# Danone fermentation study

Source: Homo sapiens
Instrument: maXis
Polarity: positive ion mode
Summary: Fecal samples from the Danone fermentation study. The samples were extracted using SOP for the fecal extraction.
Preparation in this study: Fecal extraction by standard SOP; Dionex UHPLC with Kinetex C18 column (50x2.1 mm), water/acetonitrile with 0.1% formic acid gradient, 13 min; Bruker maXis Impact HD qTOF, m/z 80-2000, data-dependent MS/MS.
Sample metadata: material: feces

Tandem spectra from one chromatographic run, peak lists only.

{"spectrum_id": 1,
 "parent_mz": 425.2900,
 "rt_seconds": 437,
 "peak_list": [[425.2907, 999], [349.1809, 91], [332.8244, 85], [109.1001, 79], [115.9632, 79], [297.0898, 79], [333.0677, 79], [213.1619, 76], [243.1381, 76], [401.0912, 69]]}

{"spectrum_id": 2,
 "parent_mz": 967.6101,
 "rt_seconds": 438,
 "peak_list": [[967.6191, 999], [921.6282, 81], [876.6127, 56], [900.5306, 46], [963.6613, 44], [684.2003, 41], [629.0621, 40], [868.2773, 40], [284.1557, 38], [337.1686, 38]]}

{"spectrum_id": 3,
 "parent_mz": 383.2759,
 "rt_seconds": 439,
 "peak_list": [[383.2775, 999], [164.9306, 136], [154.9401, 85], [302.9005, 80], [338.8073, 65], [381.3214, 61], [207.0548, 58], [284.8678, 56], [286.2679, 56], [308.1264, 49]]}

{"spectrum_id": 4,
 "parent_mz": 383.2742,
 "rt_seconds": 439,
 "peak_list": [[383.2762, 999], [164.9294, 138], [317.3092, 79], [132.9913, 70], [212.9700, 68], [284.8893, 61], [337.2217, 52], [381.1387, 52], [381.2707, 50], [355.9521, 47]]}

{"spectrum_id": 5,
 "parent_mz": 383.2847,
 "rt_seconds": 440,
 "peak_list": [[381.3438, 999], [284.8944, 780], [266.8912, 633], [164.9280, 609], [243.1508, 536], [244.7705, 536], [213.1626, 512], [262.8995, 463], [381.1326, 463], [199.0026, 439]]}

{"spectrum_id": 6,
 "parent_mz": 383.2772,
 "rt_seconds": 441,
 "peak_list": [[383.2750, 999], [284.8363, 122], [381.3035, 106], [269.1145, 97], [107.0864, 81], [99.1151, 78], [137.0605, 72], [178.0265, 72], [245.0323, 72], [283.2804, 69]]}

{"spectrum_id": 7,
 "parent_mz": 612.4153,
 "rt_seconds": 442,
 "peak_list": [[612.4205, 999], [337.0988, 103], [214.1381, 92], [610.4515, 90], [269.1721, 86], [442.1145, 84], [609.4244, 73], [338.1319, 69], [407.3520, 67], [496.9484, 65]]}

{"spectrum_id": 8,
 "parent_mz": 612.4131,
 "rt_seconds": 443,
 "peak_list": [[612.4120, 999], [117.0913, 197], [175.1366, 74], [203.1342, 66], [610.4504, 66], [609.9449, 60], [182.8994, 53], [442.7939, 53], [610.3513, 53], [389.7744, 51]]}

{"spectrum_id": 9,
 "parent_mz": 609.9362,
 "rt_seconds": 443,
 "peak_list": [[117.0919, 999], [175.1340, 786], [266.8897, 688], [365.1297, 688], [89.0626, 606], [302.2132, 573], [337.1019, 557], [226.9514, 540], [314.8299, 524], [197.1140, 442]]}

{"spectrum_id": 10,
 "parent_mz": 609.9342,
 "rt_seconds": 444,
 "peak_list": [[215.1452, 999], [186.1234, 802], [81.0300, 481], [601.4340, 416], [117.0883, 299], [454.4957, 299], [371.2421, 292], [175.1301, 277], [273.1835, 248], [135.9709, 241]]}

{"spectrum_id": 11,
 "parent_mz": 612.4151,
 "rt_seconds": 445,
 "peak_list": [[612.4131, 999], [610.4406, 87], [337.1048, 47], [117.0863, 45], [175.1374, 44], [302.2118, 38], [609.3749, 38], [297.1830, 33], [244.1614, 32], [601.9393, 31]]}

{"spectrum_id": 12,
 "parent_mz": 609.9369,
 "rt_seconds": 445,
 "peak_list": [[215.1415, 999], [299.7543, 799], [601.4564, 799], [387.2063, 759], [233.0865, 719], [271.7118, 679], [186.1234, 659], [337.1118, 659], [117.0914, 639], [157.1224, 639]]}

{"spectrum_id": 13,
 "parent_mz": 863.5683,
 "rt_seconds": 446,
 "peak_list": [[863.5783, 999], [269.1830, 131], [337.1008, 129], [542.7484, 101], [817.5839, 82], [861.5918, 82], [99.0814, 77], [565.5981, 74], [785.6545, 74], [822.5483, 72]]}

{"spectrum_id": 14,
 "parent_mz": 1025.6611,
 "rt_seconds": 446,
 "peak_list": [[1025.6605, 999], [87.0442, 245], [979.6649, 181], [1023.6641, 142], [1022.6644, 141], [1021.6938, 108], [980.6316, 86], [451.3179, 79], [332.9633, 73], [960.2658, 71]]}

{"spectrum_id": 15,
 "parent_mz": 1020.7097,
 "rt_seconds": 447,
 "peak_list": [[337.1093, 999], [845.3875, 961], [87.0443, 698], [979.6441, 584], [164.9028, 565], [203.1213, 565], [650.4969, 528], [973.8418, 528], [164.9300, 490], [198.1116, 490]]}

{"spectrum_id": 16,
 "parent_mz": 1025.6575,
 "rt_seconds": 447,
 "peak_list": [[1025.6582, 999], [1021.7064, 158], [979.6467, 84], [366.1556, 61], [1022.7468, 49], [319.2153, 44], [627.6169, 42], [806.6802, 40], [1022.7001, 40], [203.1266, 39]]}

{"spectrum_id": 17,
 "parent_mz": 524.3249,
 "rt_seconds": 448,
 "peak_list": [[524.3322, 999], [87.0469, 273], [522.5955, 176], [501.0235, 101], [337.0870, 95], [521.8530, 89], [171.1015, 86], [506.2827, 83], [290.8986, 81], [207.0678, 78]]}

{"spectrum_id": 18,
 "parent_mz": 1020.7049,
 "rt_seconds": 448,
 "peak_list": [[87.0440, 999], [1020.7147, 869], [337.1053, 639], [663.8938, 500], [203.1362, 490], [181.1180, 360], [227.1822, 340], [994.6685, 340], [216.8712, 320], [285.1132, 310]]}

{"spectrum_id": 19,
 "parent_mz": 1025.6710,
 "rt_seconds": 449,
 "peak_list": [[1025.6638, 999], [979.6745, 92], [1023.6777, 69], [204.1311, 65], [981.6611, 61], [1022.7112, 53], [523.1952, 50], [337.1181, 49], [89.0483, 46], [629.8141, 46]]}

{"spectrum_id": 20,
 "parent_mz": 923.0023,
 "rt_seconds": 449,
 "peak_list": [[923.0140, 999], [789.9919, 542], [677.9708, 299], [565.9628, 217], [321.9349, 166], [247.9328, 136], [453.9486, 136], [790.9974, 81], [678.9769, 74], [433.9419, 64]]}

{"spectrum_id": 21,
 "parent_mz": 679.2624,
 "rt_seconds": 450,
 "peak_list": [[365.1369, 999], [337.1039, 562], [366.1400, 203], [338.1067, 180], [367.1458, 42]]}

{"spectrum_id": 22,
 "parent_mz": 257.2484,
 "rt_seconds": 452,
 "peak_list": [[257.2495, 999], [255.2455, 100], [107.0642, 98], [237.2226, 98], [85.1000, 95], [95.0834, 92], [121.0721, 86], [153.1161, 86], [182.9462, 83], [83.0842, 77]]}

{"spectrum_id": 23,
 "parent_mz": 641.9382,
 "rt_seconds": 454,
 "peak_list": [[641.9412, 999], [337.1010, 227], [639.4493, 179], [638.9610, 153], [297.0999, 134], [215.1424, 118], [363.1886, 102], [365.1277, 93], [639.5724, 93], [117.0884, 89]]}

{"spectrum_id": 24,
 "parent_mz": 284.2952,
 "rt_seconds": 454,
 "peak_list": [[284.2976, 999], [261.8853, 59], [227.1789, 57], [129.0942, 55], [84.0816, 47], [238.8790, 47], [247.2445, 45], [242.2301, 44], [164.9284, 40], [248.2325, 40]]}

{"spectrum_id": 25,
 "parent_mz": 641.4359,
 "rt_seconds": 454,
 "peak_list": [[641.4337, 999], [639.4383, 104], [638.9670, 80], [315.2414, 74], [175.1301, 72], [357.2853, 72], [396.8021, 70], [337.1099, 68], [360.8847, 68], [157.1231, 66]]}

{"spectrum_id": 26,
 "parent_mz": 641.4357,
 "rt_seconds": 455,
 "peak_list": [[641.4391, 999], [639.4641, 112], [638.9599, 98], [357.2832, 70], [244.1714, 67], [186.1228, 65], [325.1975, 51], [157.1065, 46], [200.2383, 46], [638.6109, 46]]}

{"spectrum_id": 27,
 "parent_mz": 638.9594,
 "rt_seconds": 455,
 "peak_list": [[117.0905, 999], [273.1843, 727], [215.1428, 675], [638.9654, 596], [175.1322, 500], [365.1229, 350], [337.0964, 342], [371.2414, 342], [637.4358, 333], [186.1171, 315]]}

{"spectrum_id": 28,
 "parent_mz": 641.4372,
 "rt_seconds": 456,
 "peak_list": [[641.4390, 999], [117.0926, 121], [505.3300, 66], [561.3547, 61], [215.1458, 60], [311.2935, 47], [631.4476, 47], [543.8798, 40], [244.1609, 39], [630.4376, 39]]}

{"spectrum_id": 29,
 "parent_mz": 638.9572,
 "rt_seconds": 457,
 "peak_list": [[244.1720, 999], [631.9510, 630], [357.2791, 602], [637.3381, 547], [592.5793, 520], [117.0984, 493], [186.1272, 465], [337.0965, 465], [389.2483, 465], [630.9531, 465]]}

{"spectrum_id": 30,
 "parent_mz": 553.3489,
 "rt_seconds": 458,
 "peak_list": [[553.3484, 999], [551.6285, 196], [530.3491, 118], [550.6279, 108], [337.1110, 95], [87.0431, 76], [550.8458, 76], [530.8534, 58], [296.3498, 52], [238.9287, 48]]}

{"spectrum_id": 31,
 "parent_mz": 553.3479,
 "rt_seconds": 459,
 "peak_list": [[553.3448, 999], [550.6309, 300], [87.0427, 207], [391.0797, 164], [297.0824, 141], [371.2361, 124], [337.1078, 96], [528.0030, 93], [300.3113, 91], [550.8717, 91]]}

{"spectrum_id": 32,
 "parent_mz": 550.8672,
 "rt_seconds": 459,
 "peak_list": [[87.0444, 999], [377.2664, 456], [81.0318, 439], [530.3445, 379], [338.0969, 336], [337.1001, 327], [225.2588, 293], [439.3183, 284], [452.0612, 267], [229.1453, 258]]}

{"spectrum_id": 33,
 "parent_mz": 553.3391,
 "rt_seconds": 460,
 "peak_list": [[553.3474, 999], [87.0438, 390], [550.6276, 304], [551.6328, 294], [529.5198, 95], [551.3271, 95], [337.1038, 93], [551.5275, 86], [118.0962, 77], [550.8864, 75]]}

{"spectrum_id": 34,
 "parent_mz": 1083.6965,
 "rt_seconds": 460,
 "peak_list": [[1083.6997, 999], [1079.7407, 145], [1080.7756, 98], [1037.7064, 76], [218.8798, 66], [379.1030, 64], [1080.6974, 62], [1081.7579, 62], [294.8742, 60], [155.0693, 58]]}

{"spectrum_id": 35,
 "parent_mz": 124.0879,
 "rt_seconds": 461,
 "peak_list": [[124.0865, 999], [115.9637, 46], [83.0622, 40]]}

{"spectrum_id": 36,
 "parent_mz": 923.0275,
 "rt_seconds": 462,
 "peak_list": [[789.9930, 999], [677.9777, 637], [565.9650, 476], [247.9329, 264], [321.9290, 257], [341.9370, 231], [453.9473, 158], [790.9883, 139], [250.9119, 98], [433.9423, 98]]}

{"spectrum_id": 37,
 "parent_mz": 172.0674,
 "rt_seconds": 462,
 "peak_list": [[130.0623, 999], [131.0809, 110], [131.0619, 106], [99.9019, 90], [151.9657, 73], [155.9755, 63], [130.1136, 53]]}

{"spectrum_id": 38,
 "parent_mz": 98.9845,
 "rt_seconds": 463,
 "peak_list": [[98.9844, 999], [97.0087, 109], [96.9900, 61], [74.9354, 56], [88.0038, 44], [89.0013, 42]]}

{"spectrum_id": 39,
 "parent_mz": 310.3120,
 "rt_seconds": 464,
 "peak_list": [[310.3152, 999], [123.1188, 128], [156.1399, 122], [294.2817, 109], [140.9534, 102], [270.2606, 102], [135.1143, 99], [270.0706, 99], [281.8055, 99], [195.1927, 96]]}

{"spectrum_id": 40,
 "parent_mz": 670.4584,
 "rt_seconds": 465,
 "peak_list": [[670.4574, 999], [117.0932, 331], [668.4835, 155], [659.4404, 95], [175.1326, 93], [659.9653, 88], [178.9961, 83], [311.2934, 81], [368.2519, 81], [644.5914, 81]]}

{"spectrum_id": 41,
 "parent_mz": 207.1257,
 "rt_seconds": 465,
 "peak_list": [[207.1246, 999], [165.1138, 586], [148.0852, 337], [166.1013, 166], [124.0864, 116], [83.0622, 108], [160.1142, 49], [167.1027, 42], [151.1114, 36]]}

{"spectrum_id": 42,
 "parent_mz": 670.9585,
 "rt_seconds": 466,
 "peak_list": [[670.9599, 999], [667.9721, 111], [448.3150, 57], [668.9890, 56], [118.0509, 53], [668.7923, 50], [117.0948, 47], [291.2082, 47], [548.8837, 46], [567.3635, 46]]}

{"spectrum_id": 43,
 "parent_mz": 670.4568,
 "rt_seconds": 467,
 "peak_list": [[670.4560, 999], [117.0929, 102], [186.1225, 83], [667.9925, 70], [244.1560, 58], [99.0803, 47], [659.4363, 40], [668.4749, 39], [104.1113, 35], [668.3778, 35]]}

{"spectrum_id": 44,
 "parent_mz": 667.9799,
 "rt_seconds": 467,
 "peak_list": [[117.0911, 999], [667.9847, 917], [175.1303, 363], [233.1776, 335], [215.1470, 315], [244.1646, 280], [655.9106, 274], [664.4688, 246], [262.1111, 212], [612.6287, 212]]}

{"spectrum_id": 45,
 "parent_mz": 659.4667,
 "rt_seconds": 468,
 "peak_list": [[117.0903, 999], [186.1221, 328], [244.1699, 320], [233.1788, 281], [175.1348, 278], [215.1476, 211], [157.1001, 195], [337.0987, 170], [602.4191, 156], [302.2147, 150]]}

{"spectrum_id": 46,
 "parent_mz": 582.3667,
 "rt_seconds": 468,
 "peak_list": [[582.3678, 999], [87.0460, 279], [81.0323, 105], [580.3789, 98], [258.1141, 70], [206.1434, 51], [341.1918, 48], [417.2470, 48], [170.9926, 46], [186.1282, 44]]}

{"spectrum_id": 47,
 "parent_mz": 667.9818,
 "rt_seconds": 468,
 "peak_list": [[667.9772, 999], [117.0882, 650], [175.1332, 424], [244.1656, 292], [337.1111, 283], [365.1330, 252], [273.1820, 217], [186.1191, 195], [325.2040, 172], [302.2068, 168]]}

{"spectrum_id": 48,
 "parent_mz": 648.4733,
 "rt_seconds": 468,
 "peak_list": [[337.1047, 999], [117.0913, 180], [338.1090, 166], [175.1359, 147], [233.1743, 72], [204.1535, 64], [146.1132, 50], [645.4972, 30]]}

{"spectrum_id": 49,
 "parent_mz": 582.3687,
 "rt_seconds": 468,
 "peak_list": [[582.3690, 999], [87.0445, 340], [200.1212, 97], [579.8864, 93], [580.3867, 82], [258.1648, 59], [559.8593, 53], [203.1207, 42], [229.1474, 42], [336.9805, 38]]}

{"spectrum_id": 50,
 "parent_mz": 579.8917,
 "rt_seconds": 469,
 "peak_list": [[87.0434, 999], [200.1241, 252], [229.1380, 167], [559.3662, 167], [365.1433, 164], [539.3496, 139], [417.2433, 135], [313.2323, 132], [284.9020, 121], [475.2817, 117]]}

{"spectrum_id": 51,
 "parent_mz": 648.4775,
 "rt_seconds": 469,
 "peak_list": [[337.1045, 999], [338.1066, 185], [117.0903, 174], [175.1362, 88], [233.1751, 58], [262.1947, 46], [365.1425, 37]]}

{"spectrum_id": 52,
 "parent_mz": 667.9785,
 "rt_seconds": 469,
 "peak_list": [[175.1329, 999], [331.2120, 874], [117.0901, 812], [311.2998, 699], [157.1213, 612], [186.1256, 599], [553.3268, 462], [664.5696, 462], [667.9849, 450], [81.0351, 437]]}

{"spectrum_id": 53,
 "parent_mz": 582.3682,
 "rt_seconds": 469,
 "peak_list": [[582.3667, 999], [87.0439, 231], [580.3934, 116], [579.8770, 110], [559.8620, 73], [200.1244, 51], [305.3595, 48], [203.1284, 42], [242.2163, 34], [237.9571, 33]]}

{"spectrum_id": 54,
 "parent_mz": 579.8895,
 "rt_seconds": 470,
 "peak_list": [[87.0438, 999], [579.8887, 520], [559.3700, 279], [203.1272, 242], [228.9377, 167], [525.0806, 167], [287.1544, 153], [117.0938, 149], [207.0866, 149], [568.4012, 149]]}

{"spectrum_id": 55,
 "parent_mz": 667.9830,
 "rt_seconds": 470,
 "peak_list": [[117.0909, 999], [667.9767, 792], [175.1283, 513], [87.0407, 284], [300.2522, 273], [660.4754, 268], [659.4650, 251], [621.3955, 229], [659.9548, 197], [233.1795, 186]]}

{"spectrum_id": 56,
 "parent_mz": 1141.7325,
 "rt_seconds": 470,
 "peak_list": [[1141.7338, 999], [337.1047, 238], [340.3068, 142], [544.7125, 112], [662.4271, 112], [839.6635, 112], [1137.7961, 93], [87.0347, 89], [338.1101, 83], [1138.7640, 83]]}

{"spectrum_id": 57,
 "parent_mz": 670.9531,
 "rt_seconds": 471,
 "peak_list": [[670.9616, 999], [337.1024, 107], [668.9841, 98], [621.4091, 92], [667.9938, 86], [563.3821, 84], [668.4836, 76], [661.4795, 61], [115.0765, 57], [203.1276, 52]]}

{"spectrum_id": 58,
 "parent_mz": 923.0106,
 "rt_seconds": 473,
 "peak_list": [[923.0152, 999], [677.9763, 488], [789.9892, 377], [453.9503, 111], [245.9362, 110], [321.9301, 104], [247.9329, 87], [790.9871, 81], [565.9603, 81], [545.9575, 71]]}

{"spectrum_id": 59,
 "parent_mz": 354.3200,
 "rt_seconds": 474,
 "peak_list": [[331.3063, 999], [354.3237, 391], [313.2844, 200], [230.1379, 173], [146.1182, 136], [105.0715, 116], [96.9244, 112], [103.0763, 102], [117.0754, 102], [312.2782, 99]]}

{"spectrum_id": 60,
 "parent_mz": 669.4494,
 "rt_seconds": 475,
 "peak_list": [[669.4443, 999], [666.9530, 269], [667.4114, 244], [146.1150, 231], [255.1797, 225], [365.1264, 219], [666.8402, 219], [175.1313, 206], [622.0956, 206], [582.9078, 194]]}

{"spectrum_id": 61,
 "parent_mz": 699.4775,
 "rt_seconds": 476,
 "peak_list": [[699.4750, 999], [337.1060, 383], [697.5024, 285], [696.9921, 209], [117.0924, 133], [697.9645, 107], [178.1550, 88], [696.6364, 88], [81.0294, 69], [188.0990, 69]]}

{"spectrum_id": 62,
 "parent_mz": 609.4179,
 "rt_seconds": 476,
 "peak_list": [[87.0415, 999], [261.1663, 746], [609.4227, 619], [606.3823, 544], [607.6144, 506], [277.1781, 468], [408.3702, 443], [534.3250, 405], [265.1373, 392], [337.1091, 379]]}

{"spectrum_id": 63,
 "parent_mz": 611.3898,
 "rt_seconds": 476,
 "peak_list": [[611.3889, 999], [87.0433, 287], [608.9081, 175], [203.1265, 119], [229.1414, 75], [337.1097, 50], [609.3800, 46], [200.1223, 43], [417.2731, 43], [545.3597, 39]]}

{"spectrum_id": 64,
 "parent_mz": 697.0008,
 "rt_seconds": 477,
 "peak_list": [[117.0908, 999], [337.0997, 999], [233.1764, 674], [697.0031, 658], [302.2086, 626], [688.9753, 452], [175.1287, 389], [186.1219, 365], [156.9993, 333], [686.5120, 317]]}

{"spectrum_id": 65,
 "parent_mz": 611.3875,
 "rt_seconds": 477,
 "peak_list": [[611.3928, 999], [87.0441, 255], [608.9144, 98], [609.3969, 85], [287.1832, 79], [261.1711, 69], [200.1169, 49], [203.1287, 48], [319.2204, 38], [148.1498, 30]]}

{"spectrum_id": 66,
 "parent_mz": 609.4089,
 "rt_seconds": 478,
 "peak_list": [[87.0434, 999], [588.3851, 353], [606.4222, 221], [229.1419, 193], [337.1125, 126], [316.1990, 120], [525.3784, 118], [233.1808, 112], [341.1885, 112], [200.1210, 98]]}

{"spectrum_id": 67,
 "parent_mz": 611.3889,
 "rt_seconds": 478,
 "peak_list": [[611.3890, 999], [87.0439, 224], [609.4135, 186], [608.9165, 104], [81.0301, 58], [258.1582, 53], [200.1261, 47], [588.3893, 47], [608.8381, 34], [229.1476, 32]]}

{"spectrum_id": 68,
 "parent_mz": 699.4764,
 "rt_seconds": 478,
 "peak_list": [[699.4789, 999], [697.5027, 133], [697.0071, 78], [688.9902, 48], [175.1300, 46], [337.1033, 39], [371.2361, 38], [117.0884, 37], [215.1453, 35], [697.6548, 33]]}

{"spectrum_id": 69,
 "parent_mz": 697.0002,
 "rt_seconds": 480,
 "peak_list": [[697.0057, 999], [117.0916, 808], [233.1742, 405], [215.1440, 303], [337.1073, 273], [688.9958, 264], [175.1318, 229], [688.4912, 214], [389.2510, 188], [331.2337, 179]]}

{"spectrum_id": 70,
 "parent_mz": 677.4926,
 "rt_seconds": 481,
 "peak_list": [[365.1360, 999], [337.1022, 498], [117.0888, 231], [175.1328, 164], [366.1405, 117], [262.1948, 101], [166.1277, 84], [338.1095, 81], [233.1746, 79], [204.1494, 61]]}

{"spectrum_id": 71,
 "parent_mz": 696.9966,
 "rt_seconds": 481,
 "peak_list": [[696.9966, 999], [117.0919, 941], [233.1744, 702], [302.2086, 558], [389.2582, 413], [175.1348, 398], [186.1226, 348], [552.5293, 333], [621.4120, 311], [689.0027, 304]]}

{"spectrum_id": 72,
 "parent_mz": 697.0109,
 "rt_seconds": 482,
 "peak_list": [[117.0900, 999], [688.4750, 635], [302.2094, 533], [81.0312, 474], [337.1053, 440], [695.0432, 364], [175.1352, 330], [367.2755, 305], [98.9451, 288], [215.1430, 288]]}

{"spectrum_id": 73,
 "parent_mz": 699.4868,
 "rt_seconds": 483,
 "peak_list": [[699.4784, 999], [697.5000, 143], [117.0910, 131], [337.1042, 107], [697.0044, 73], [215.1475, 52], [696.4946, 47], [115.0747, 47], [101.0586, 38], [213.1120, 38]]}

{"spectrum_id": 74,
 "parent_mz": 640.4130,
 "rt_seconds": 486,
 "peak_list": [[640.4152, 999], [87.0444, 408], [337.1010, 136], [638.4286, 134], [101.0997, 105], [637.9277, 105], [99.0820, 85], [203.1295, 85], [145.0849, 82], [341.1890, 82]]}

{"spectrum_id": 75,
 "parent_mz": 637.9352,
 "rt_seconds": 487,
 "peak_list": [[87.0435, 999], [637.9363, 646], [229.1434, 211], [635.4554, 192], [203.1261, 176], [635.1555, 160], [311.2936, 158], [200.1215, 142], [287.1929, 120], [283.2632, 102]]}

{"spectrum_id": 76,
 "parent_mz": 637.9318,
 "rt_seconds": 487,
 "peak_list": [[637.9369, 999], [87.0441, 557], [200.1234, 235], [258.1689, 143], [101.0975, 135], [337.1082, 129], [617.4073, 105], [345.2459, 96], [635.7565, 94], [203.1300, 84]]}

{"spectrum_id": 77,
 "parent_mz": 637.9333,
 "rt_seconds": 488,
 "peak_list": [[637.9353, 999], [87.0437, 876], [200.1201, 274], [203.1272, 257], [229.1431, 257], [81.0302, 230], [133.0845, 210], [233.1760, 174], [618.9655, 150], [619.2495, 140]]}

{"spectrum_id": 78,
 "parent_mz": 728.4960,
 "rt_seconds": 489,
 "peak_list": [[728.4969, 999], [726.0191, 152], [726.5258, 144], [175.1306, 69], [215.1451, 62], [117.0920, 59], [725.6038, 41], [137.1082, 38], [81.0303, 37], [157.1028, 35]]}

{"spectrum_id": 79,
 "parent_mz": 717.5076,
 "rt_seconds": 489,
 "peak_list": [[117.0903, 999], [186.1233, 454], [175.1361, 438], [99.0798, 378], [215.1453, 280], [447.2964, 250], [244.1616, 246], [302.2083, 218], [176.1404, 190], [233.1747, 179]]}

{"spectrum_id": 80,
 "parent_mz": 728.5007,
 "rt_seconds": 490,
 "peak_list": [[728.4977, 999], [726.5214, 153], [726.0202, 113], [117.0916, 77], [725.4996, 60], [175.1327, 44], [244.1625, 38], [291.2137, 34], [137.1085, 32], [233.1816, 31]]}

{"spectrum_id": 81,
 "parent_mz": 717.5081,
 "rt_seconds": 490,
 "peak_list": [[117.0899, 999], [175.1306, 715], [233.1757, 476], [215.1438, 468], [186.1273, 401], [176.1366, 224], [81.0308, 203], [302.2097, 151], [118.0943, 145], [101.0941, 131]]}

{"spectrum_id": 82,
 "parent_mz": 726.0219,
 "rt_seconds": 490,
 "peak_list": [[175.1309, 999], [117.0902, 967], [726.0170, 747], [723.6039, 547], [337.0984, 409], [233.1729, 389], [291.2090, 385], [273.1855, 326], [215.1502, 248], [445.2753, 216]]}

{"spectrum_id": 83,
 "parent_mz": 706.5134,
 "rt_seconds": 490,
 "peak_list": [[365.1368, 999], [117.0899, 944], [175.1325, 470], [233.1736, 270], [366.1394, 246], [703.6304, 172], [146.1118, 170], [291.2197, 149], [337.1012, 143], [99.0792, 105]]}

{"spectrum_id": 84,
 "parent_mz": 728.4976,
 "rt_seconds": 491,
 "peak_list": [[728.5001, 999], [726.0245, 141], [117.0900, 97], [726.5225, 75], [233.1766, 66], [175.1315, 62], [337.1028, 35], [81.0332, 35], [302.2134, 31], [166.1275, 31]]}

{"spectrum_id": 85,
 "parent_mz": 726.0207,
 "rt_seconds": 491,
 "peak_list": [[726.0211, 999], [175.1322, 726], [233.1752, 580], [117.0914, 487], [425.3071, 214], [338.1100, 204], [331.2130, 202], [195.8026, 184], [505.3335, 184], [723.5494, 172]]}

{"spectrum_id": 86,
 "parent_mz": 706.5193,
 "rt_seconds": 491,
 "peak_list": [[365.1339, 999], [175.1321, 902], [117.0908, 781], [703.6357, 533], [291.2169, 362], [204.1558, 293], [233.1759, 272], [704.6304, 265], [99.0791, 201], [176.1339, 168]]}

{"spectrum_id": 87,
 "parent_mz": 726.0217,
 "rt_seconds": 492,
 "peak_list": [[726.0145, 999], [117.0905, 563], [291.2219, 377], [175.1310, 372], [233.1777, 369], [723.6363, 259], [722.5913, 237], [723.5800, 221], [99.0786, 197], [563.3712, 194]]}

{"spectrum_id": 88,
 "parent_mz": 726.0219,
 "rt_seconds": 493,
 "peak_list": [[117.0900, 999], [175.1330, 813], [115.0735, 734], [108.0880, 712], [233.1774, 698], [723.5965, 650], [722.5885, 575], [718.0078, 500], [389.2618, 384], [99.0809, 380]]}

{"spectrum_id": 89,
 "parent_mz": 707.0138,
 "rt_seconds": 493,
 "peak_list": [[365.1356, 999], [117.0920, 485], [175.1332, 445], [233.1788, 343], [204.1561, 258], [703.6348, 216], [366.1413, 198], [705.4506, 150], [118.0972, 134], [101.0945, 108]]}

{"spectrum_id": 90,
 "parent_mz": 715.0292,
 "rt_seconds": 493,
 "peak_list": [[117.0897, 999], [273.1911, 562], [244.1678, 464], [186.1260, 403], [175.1302, 372], [233.1798, 320], [389.2482, 277], [115.0721, 209], [215.1452, 209], [447.2962, 206]]}

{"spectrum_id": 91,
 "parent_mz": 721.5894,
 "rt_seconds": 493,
 "peak_list": [[721.5933, 999], [175.1333, 831], [117.0921, 770], [186.1236, 376], [291.2159, 337], [233.1738, 331], [337.1009, 244], [215.1456, 229], [137.1078, 205], [108.0868, 190]]}

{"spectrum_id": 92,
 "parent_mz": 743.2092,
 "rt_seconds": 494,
 "peak_list": [[117.0910, 999], [295.8542, 778], [305.8732, 715], [505.3258, 599], [247.8226, 536], [679.4534, 494], [267.2325, 442], [717.7411, 442], [438.7973, 431], [438.2589, 389]]}

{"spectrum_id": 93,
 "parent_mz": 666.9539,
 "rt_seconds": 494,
 "peak_list": [[87.0448, 999], [664.4938, 410], [200.1230, 360], [311.2934, 335], [338.1117, 273], [383.3389, 267], [353.2362, 248], [663.4595, 248], [639.5123, 242], [664.9553, 242]]}

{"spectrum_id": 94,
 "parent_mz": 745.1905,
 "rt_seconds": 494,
 "peak_list": [[743.2097, 999], [743.5178, 999], [737.5066, 987], [117.0921, 880], [612.4163, 785], [679.4532, 773], [101.0984, 726], [267.1488, 607], [251.1852, 583], [383.2411, 571]]}

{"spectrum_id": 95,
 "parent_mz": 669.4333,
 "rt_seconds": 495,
 "peak_list": [[669.4304, 999], [666.9536, 239], [87.0435, 205], [667.4526, 176], [200.1203, 80], [229.1394, 72], [117.0939, 56], [81.0313, 54], [667.9023, 44], [123.1259, 37]]}

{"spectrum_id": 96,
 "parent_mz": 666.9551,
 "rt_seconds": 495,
 "peak_list": [[666.9519, 999], [87.0448, 905], [117.0909, 349], [311.2911, 210], [108.0867, 196], [287.1666, 164], [258.1657, 161], [658.9337, 154], [145.0850, 150], [664.4487, 143]]}

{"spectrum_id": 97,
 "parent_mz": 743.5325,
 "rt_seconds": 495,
 "peak_list": [[101.0918, 999], [438.2877, 987], [215.1459, 914], [409.7755, 828], [389.2642, 719], [365.1310, 695], [466.3090, 670], [409.2670, 609], [97.0657, 597], [582.3802, 573]]}

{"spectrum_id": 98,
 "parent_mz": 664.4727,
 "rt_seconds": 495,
 "peak_list": [[87.0447, 999], [664.4651, 239], [258.1661, 215], [81.0309, 147], [337.0996, 126], [284.2831, 120], [491.3868, 116], [345.2230, 113], [492.4677, 110], [145.0842, 98]]}

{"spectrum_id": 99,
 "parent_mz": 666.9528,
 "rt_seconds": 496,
 "peak_list": [[87.0434, 999], [666.9544, 920], [200.1215, 224], [258.1617, 205], [229.1432, 186], [203.1223, 163], [81.0307, 154], [261.1686, 151], [663.5677, 135], [646.9236, 128]]}

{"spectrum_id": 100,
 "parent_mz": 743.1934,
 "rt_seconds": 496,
 "peak_list": [[117.0910, 999], [101.0962, 674], [743.1933, 666], [337.1055, 633], [389.2504, 549], [247.8401, 508], [291.2144, 508], [81.0297, 500], [445.2730, 500], [233.1749, 491]]}

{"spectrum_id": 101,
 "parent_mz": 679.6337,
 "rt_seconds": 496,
 "peak_list": [[365.1367, 999], [337.1055, 358], [366.1424, 214], [338.1112, 133], [367.1498, 96], [677.4144, 95], [662.6424, 72], [381.3875, 57], [661.6484, 57], [679.6257, 55]]}

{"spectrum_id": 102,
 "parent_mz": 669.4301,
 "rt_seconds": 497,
 "peak_list": [[669.4293, 999], [666.9574, 212], [667.4567, 165], [87.0435, 110], [229.1414, 41], [287.1865, 34], [200.1205, 29], [203.1272, 29], [646.4276, 26], [666.8645, 21]]}

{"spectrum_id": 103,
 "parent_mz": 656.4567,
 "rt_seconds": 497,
 "peak_list": [[87.0437, 999], [233.1713, 246], [145.0904, 239], [200.1205, 230], [258.1608, 223], [337.1135, 210], [339.0995, 200], [417.2397, 178], [203.1300, 162], [261.1675, 155]]}

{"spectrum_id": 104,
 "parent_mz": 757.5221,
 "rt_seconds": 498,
 "peak_list": [[757.5176, 999], [365.1341, 671], [184.0742, 180], [366.1393, 89], [755.5392, 89], [755.0518, 71], [755.5807, 63], [117.0903, 62], [380.0133, 62], [175.1328, 60]]}

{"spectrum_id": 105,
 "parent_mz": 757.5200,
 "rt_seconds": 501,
 "peak_list": [[757.5225, 999], [755.0463, 151], [755.5511, 77], [365.1362, 73], [175.1370, 52], [117.0906, 34], [273.1902, 34], [184.0727, 29], [621.4163, 27], [244.1644, 20]]}

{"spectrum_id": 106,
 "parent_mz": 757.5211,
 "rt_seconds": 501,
 "peak_list": [[757.5181, 999], [755.0417, 168], [755.5495, 118], [175.1329, 67], [117.0916, 58], [81.0300, 42], [244.1638, 26], [273.2018, 25], [184.0717, 23], [365.1337, 22]]}

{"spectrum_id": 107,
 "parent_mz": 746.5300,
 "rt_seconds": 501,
 "peak_list": [[744.8473, 999], [117.0895, 712], [175.1324, 461], [186.1261, 363], [244.1677, 363], [743.5217, 328], [743.8632, 220], [99.0815, 200], [233.1729, 194], [291.2170, 185]]}

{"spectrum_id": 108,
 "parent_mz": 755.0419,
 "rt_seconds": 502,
 "peak_list": [[117.0917, 999], [755.0410, 832], [175.1322, 813], [233.1742, 664], [244.1689, 478], [563.3791, 373], [365.1375, 349], [337.0997, 325], [215.1411, 239], [728.6165, 234]]}

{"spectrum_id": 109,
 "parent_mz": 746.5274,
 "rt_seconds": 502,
 "peak_list": [[744.8415, 999], [117.0893, 723], [175.1313, 329], [215.1461, 269], [233.1749, 262], [743.2022, 234], [743.5277, 221], [273.1880, 211], [186.1229, 198], [438.2852, 189]]}

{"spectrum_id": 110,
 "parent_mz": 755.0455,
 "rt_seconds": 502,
 "peak_list": [[755.0425, 999], [117.0910, 351], [233.1726, 237], [752.5703, 230], [244.1641, 223], [186.1236, 215], [175.1360, 181], [747.5363, 177], [313.2028, 174], [99.0790, 148]]}

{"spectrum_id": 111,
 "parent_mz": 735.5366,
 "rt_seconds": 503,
 "peak_list": [[117.0906, 999], [175.1319, 771], [233.1739, 607], [99.0808, 433], [467.3118, 307], [438.2800, 237], [733.5366, 225], [505.3322, 219], [87.0452, 196], [389.2650, 196]]}

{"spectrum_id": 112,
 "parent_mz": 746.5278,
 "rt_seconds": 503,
 "peak_list": [[744.8451, 999], [117.0902, 364], [186.1263, 261], [743.1981, 240], [215.1453, 223], [175.1320, 200], [737.5014, 167], [447.2908, 157], [743.5277, 133], [743.8674, 132]]}

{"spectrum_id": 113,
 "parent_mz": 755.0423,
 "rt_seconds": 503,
 "peak_list": [[755.0438, 999], [117.0899, 668], [175.1339, 426], [244.1670, 394], [563.3695, 348], [331.2126, 295], [505.3338, 289], [747.5336, 236], [215.1430, 218], [270.7130, 218]]}

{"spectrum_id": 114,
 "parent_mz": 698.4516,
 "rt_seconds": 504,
 "peak_list": [[698.4513, 999], [695.9771, 355], [87.0443, 188], [696.4735, 184], [200.1180, 35], [229.1428, 35], [675.4406, 33], [258.1669, 31], [457.2943, 30], [337.1080, 29]]}

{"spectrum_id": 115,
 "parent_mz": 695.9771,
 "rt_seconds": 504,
 "peak_list": [[87.0441, 999], [695.9734, 824], [258.1694, 380], [203.1289, 279], [694.0074, 178], [99.0791, 165], [692.4810, 149], [675.9516, 136], [470.8334, 127], [108.0846, 124]]}

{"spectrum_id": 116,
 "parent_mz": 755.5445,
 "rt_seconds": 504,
 "peak_list": [[755.5453, 999], [117.0877, 422], [186.1245, 409], [337.1082, 393], [365.1398, 351], [175.1328, 303], [447.2915, 271], [752.5375, 255], [737.5091, 245], [754.0397, 222]]}

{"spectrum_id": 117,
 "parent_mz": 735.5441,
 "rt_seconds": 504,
 "peak_list": [[117.0902, 999], [233.1737, 554], [175.1323, 383], [262.1966, 339], [291.2157, 319], [247.8300, 306], [447.2927, 292], [204.1587, 268], [115.0786, 244], [733.5433, 241]]}

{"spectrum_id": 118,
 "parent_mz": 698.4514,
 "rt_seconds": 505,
 "peak_list": [[698.4514, 999], [696.4774, 250], [695.9735, 245], [87.0428, 132], [258.1652, 49], [200.1196, 42], [287.1846, 36], [115.0727, 36], [229.1422, 35], [675.4579, 33]]}
